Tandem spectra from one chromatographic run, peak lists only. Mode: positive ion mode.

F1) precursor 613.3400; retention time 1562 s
596.223 : 22.09
595.183 : 100.00
583.303 : 18.12
577.539 : 15.54
569.120 : 12.28
567.224 : 23.07
554.441 : 13.59
552.340 : 24.42
550.153 : 15.04
544.924 : 29.42
355.139 : 15.00
349.256 : 14.14
345.140 : 13.94
225.116 : 13.47

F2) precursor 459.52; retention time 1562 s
443.121 : 7.69
442.240 : 55.42
441.067 : 100.00
431.228 : 10.10
424.168 : 17.36
416.222 : 31.37
415.100 : 24.38
414.133 : 8.09
413.252 : 12.12
398.258 : 8.22
391.123 : 11.11
387.323 : 7.51
313.348 : 11.40
302.193 : 10.63

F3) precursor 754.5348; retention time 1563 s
695.323 : 100.00
571.435 : 15.91
549.714 : 3.67

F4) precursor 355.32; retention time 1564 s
338.182 : 19.48
337.152 : 36.72
332.102 : 27.20
331.053 : 15.49
327.147 : 9.52
319.237 : 4.11
314.206 : 100.00
313.180 : 77.69
312.204 : 6.51
310.269 : 5.97
297.049 : 6.00
296.279 : 10.63
295.209 : 14.53
228.223 : 4.36

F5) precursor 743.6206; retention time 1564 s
726.528 : 34.38
725.119 : 100.00
708.319 : 25.46
700.398 : 31.57
697.421 : 56.59
684.418 : 24.54
670.850 : 31.15
623.315 : 35.64
568.177 : 26.29
563.583 : 28.56
459.951 : 24.68
444.284 : 64.21
355.252 : 24.05
285.305 : 26.03

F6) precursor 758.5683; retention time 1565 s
741.695 : 13.65
741.192 : 38.57
740.336 : 100.00
739.789 : 17.94
722.536 : 21.11
715.108 : 22.95
712.425 : 14.77
680.132 : 18.29
676.139 : 14.47
541.081 : 13.78
468.081 : 16.22
451.252 : 14.70
448.436 : 15.06
381.328 : 20.78

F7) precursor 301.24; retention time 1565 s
284.243 : 18.26
283.078 : 81.69
273.036 : 21.31
259.105 : 100.00
258.193 : 16.63
257.194 : 19.08
256.242 : 8.72
255.110 : 19.01
244.079 : 11.87
242.149 : 14.00
240.998 : 68.70
228.114 : 7.75
227.225 : 9.54
184.900 : 9.19

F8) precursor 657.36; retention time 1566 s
640.164 : 49.76
639.175 : 100.00
630.630 : 43.27
629.456 : 40.79
614.000 : 42.94
611.026 : 38.08
599.207 : 26.57
598.103 : 29.00
596.020 : 39.41
588.930 : 26.26
551.804 : 37.16
531.316 : 29.16
524.175 : 30.47
487.128 : 25.59

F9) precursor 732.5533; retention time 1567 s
714.235 : 100.00
693.965 : 13.71
688.427 : 23.48
635.436 : 31.22
620.378 : 16.40
554.593 : 27.19
501.049 : 23.10
494.405 : 23.35
478.425 : 78.96
476.293 : 46.56
464.891 : 19.25
452.323 : 14.24
408.865 : 25.51
389.101 : 17.14

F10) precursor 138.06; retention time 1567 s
121.107 : 20.76
120.009 : 11.60
110.977 : 6.43
110.056 : 42.14
96.963 : 58.68
95.949 : 100.00
81.966 : 3.66

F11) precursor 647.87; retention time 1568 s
630.283 : 82.39
629.570 : 100.00
619.175 : 43.57
611.164 : 47.01
604.218 : 91.64
603.287 : 43.51
602.191 : 72.84
601.497 : 43.29
593.182 : 41.26
573.486 : 45.33
562.162 : 44.12
527.260 : 48.11
442.913 : 42.61
361.295 : 57.22

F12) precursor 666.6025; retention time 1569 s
649.128 : 54.10
648.296 : 100.00
630.400 : 18.63
623.328 : 16.88
622.454 : 25.46
621.804 : 25.10
620.108 : 24.91
603.414 : 16.98
602.476 : 34.91
504.300 : 25.59
498.280 : 17.43
478.175 : 22.38
391.118 : 23.72
345.202 : 21.91

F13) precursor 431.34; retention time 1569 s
414.081 : 14.50
413.148 : 100.00
404.039 : 3.96
401.131 : 4.20
395.179 : 8.68
389.261 : 5.55
388.143 : 7.39
387.268 : 15.95
386.082 : 6.57
385.148 : 5.76
372.297 : 4.35
371.097 : 5.33
362.881 : 5.02
359.156 : 4.09

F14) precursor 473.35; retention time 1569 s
456.125 : 15.21
455.162 : 58.89
446.307 : 6.95
445.095 : 10.39
437.126 : 13.44
431.265 : 100.00
430.026 : 8.32
429.200 : 23.83
427.395 : 7.01
426.235 : 4.18
413.194 : 75.88
383.176 : 4.59
376.238 : 4.49
373.306 : 4.92

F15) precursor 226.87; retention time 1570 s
212.211 : 15.34
211.218 : 15.73
210.134 : 15.63
209.194 : 100.00
208.183 : 78.06
199.167 : 29.19
198.170 : 23.62
185.189 : 16.29
184.183 : 33.07
181.002 : 21.50
180.052 : 17.01
168.160 : 19.08
166.108 : 21.42
158.813 : 85.89

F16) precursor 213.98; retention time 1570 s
199.027 : 12.11
198.180 : 16.82
197.191 : 15.70
196.102 : 100.00
195.188 : 37.92
186.186 : 18.10
185.062 : 23.88
173.013 : 67.28
171.053 : 19.46
168.077 : 16.54
154.996 : 11.10
154.142 : 12.02
152.014 : 9.03
84.928 : 7.06

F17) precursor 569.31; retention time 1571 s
551.998 : 73.69
551.084 : 100.00
550.537 : 40.91
540.810 : 13.74
533.226 : 32.80
525.127 : 60.93
524.264 : 13.56
523.342 : 13.58
508.261 : 15.78
507.466 : 14.76
505.089 : 17.11
498.353 : 21.38
449.164 : 20.54
432.966 : 13.22

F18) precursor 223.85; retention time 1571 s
207.114 : 19.64
206.041 : 100.00
205.081 : 81.04
196.218 : 25.80
195.133 : 37.71
182.861 : 71.79
182.008 : 17.47
181.148 : 23.73
179.085 : 26.58
178.047 : 23.94
177.034 : 25.23
165.097 : 20.54
164.041 : 21.70
163.064 : 25.03

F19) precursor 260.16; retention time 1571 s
260.156 : 100.00
243.119 : 26.88
242.098 : 63.23
241.134 : 16.70
232.191 : 20.41
231.070 : 15.04
219.008 : 14.69
217.985 : 22.41
217.062 : 19.25
215.032 : 14.76
214.223 : 15.73
204.115 : 14.06
202.139 : 13.59
200.139 : 13.42

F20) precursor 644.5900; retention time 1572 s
627.374 : 53.32
626.433 : 100.00
625.751 : 39.33
617.381 : 14.98
601.217 : 46.70
597.967 : 19.81
586.983 : 22.53
573.371 : 18.99
498.364 : 15.82
471.069 : 30.91
437.148 : 13.88
374.688 : 15.67
363.101 : 24.72
329.405 : 18.68

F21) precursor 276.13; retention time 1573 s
259.217 : 19.46
258.112 : 100.00
248.240 : 18.38
245.168 : 11.93
240.205 : 12.60
233.957 : 10.12
232.122 : 21.21
231.141 : 11.80
230.096 : 22.26
218.195 : 12.12
216.190 : 19.65
215.176 : 9.94
204.005 : 13.66
190.125 : 11.43

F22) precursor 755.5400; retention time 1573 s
755.549 : 5.00
737.269 : 14.97
733.129 : 3.98
711.299 : 7.14
708.889 : 3.81
696.465 : 100.00
695.379 : 25.59
628.213 : 4.18
572.606 : 11.47
571.436 : 4.67
550.134 : 6.62
499.111 : 6.86
485.340 : 4.40
446.306 : 4.18

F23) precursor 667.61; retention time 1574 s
650.079 : 28.37
649.136 : 100.00
631.413 : 32.18
623.473 : 29.64
622.333 : 16.77
621.135 : 16.91
603.463 : 22.62
594.875 : 30.18
539.424 : 19.51
518.380 : 18.58
490.959 : 29.35
426.503 : 16.60
369.188 : 15.30
268.973 : 18.51

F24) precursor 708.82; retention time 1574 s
691.135 : 100.00
690.105 : 96.34
664.917 : 24.35
664.208 : 78.17
662.217 : 63.13
641.157 : 22.77
620.421 : 36.65
578.279 : 34.72
484.069 : 48.95
457.068 : 29.17
446.146 : 21.95
402.209 : 25.76
374.204 : 30.18
256.295 : 23.93

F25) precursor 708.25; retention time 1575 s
690.316 : 100.00
680.511 : 28.93
648.197 : 28.39
583.095 : 22.22
572.510 : 37.38
563.259 : 24.32
480.090 : 30.96
479.323 : 22.36
477.200 : 36.13
434.428 : 34.74
429.453 : 23.02
423.513 : 23.52
367.926 : 22.20
352.045 : 46.56

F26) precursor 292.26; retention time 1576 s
275.082 : 14.04
274.110 : 45.02
264.066 : 11.08
263.067 : 5.16
250.184 : 4.21
248.147 : 5.81
247.082 : 3.91
246.177 : 7.39
236.067 : 4.19
234.147 : 6.68
233.163 : 4.09
232.185 : 9.59
219.114 : 100.00
204.209 : 4.02

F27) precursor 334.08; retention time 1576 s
317.121 : 8.00
316.191 : 100.00
315.124 : 24.01
306.182 : 21.39
304.267 : 7.50
298.018 : 7.64
292.175 : 10.85
290.237 : 12.56
289.105 : 18.50
288.144 : 31.20
276.219 : 6.72
274.009 : 8.22
247.293 : 7.09
192.035 : 6.52

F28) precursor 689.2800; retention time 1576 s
671.444 : 100.00
670.443 : 41.58
661.445 : 24.69
653.279 : 45.70
645.282 : 37.38
644.360 : 49.90
642.995 : 92.53
629.313 : 41.72
609.218 : 33.35
602.292 : 23.83
547.203 : 25.39
364.949 : 26.32
359.172 : 29.86
261.762 : 22.78

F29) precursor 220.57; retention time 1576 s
204.049 : 38.93
203.086 : 100.00
202.056 : 72.69
193.175 : 21.44
192.082 : 16.41
190.114 : 11.34
179.034 : 20.52
178.059 : 27.61
177.058 : 20.45
174.166 : 8.41
164.963 : 10.14
163.971 : 18.76
161.137 : 9.31
149.980 : 9.61

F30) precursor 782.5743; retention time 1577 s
764.774 : 94.29
764.110 : 49.10
739.506 : 26.12
738.261 : 100.00
703.055 : 28.22
702.226 : 36.57
650.396 : 38.04
576.921 : 36.13
515.355 : 26.46
458.107 : 49.51
456.907 : 32.23
428.012 : 32.30
407.230 : 29.39
380.302 : 33.89

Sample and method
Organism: Ircinia campana
Instrument: 7T LTQ FT Ultra, Thermo Fisher Scientific
This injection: method: reverse phase LC, positive ESI, FT-ICR; material: seawater dissolved organic matter extract; treatment: inhalant reef water; setting: near-shore hard bottom reef
Title: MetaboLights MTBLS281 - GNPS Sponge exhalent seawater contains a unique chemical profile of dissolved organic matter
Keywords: Coral reef sea water
Accession: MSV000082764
